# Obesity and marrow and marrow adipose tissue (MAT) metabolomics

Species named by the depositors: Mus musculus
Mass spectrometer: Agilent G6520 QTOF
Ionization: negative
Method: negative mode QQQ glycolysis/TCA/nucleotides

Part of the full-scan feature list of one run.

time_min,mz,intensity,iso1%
17.90,343.021,8.1e2,-
17.90,264.043,7.5e2,-
17.90,216.911,7.4e2,-
17.90,130.992,5.3e2,-
17.92,420.998,8.9e2,-
17.92,272.886,8.2e2,-
17.92,367.926,7.1e2,-
17.92,188.982,5.7e2,-
17.92,637.341,5.3e2,-
17.94,118.941,7.9e2,-
17.94,474.844,7.2e2,-
17.94,330.981,4.0e2,-
17.95,257.819,5.1e2,-
17.95,446.242,4.9e2,-
17.97,227.202,4.9e2,-
17.97,490.807,4.9e2,-
17.97,408.282,4.5e2,-
17.97,340.930,3.9e2,-
17.97,435.281,3.8e2,-
17.97,332.141,3.8e2,-
17.99,329.027,5.2e2,-
18.00,473.275,7.0e2,-
18.00,297.825,6.9e2,-
18.00,253.021,6.2e2,-
18.00,502.273,5.3e2,-
18.00,88.988,3.9e2,-
18.02,517.282,7.3e2,-
18.02,253.219,6.1e2,-
18.02,502.263,5.8e2,-
18.04,517.277,7.5e2,-
18.04,412.824,5.7e2,-
18.04,421.220,5.1e2,-
18.04,579.329,4.9e2,-
18.04,395.867,4.1e2,-
18.05,259.024,7.9e2,-
18.05,444.892,5.5e2,-
18.05,259.923,5.3e2,-
18.05,440.874,5.0e2,-
18.07,519.274,6.3e2,-
18.07,260.920,6.1e2,-
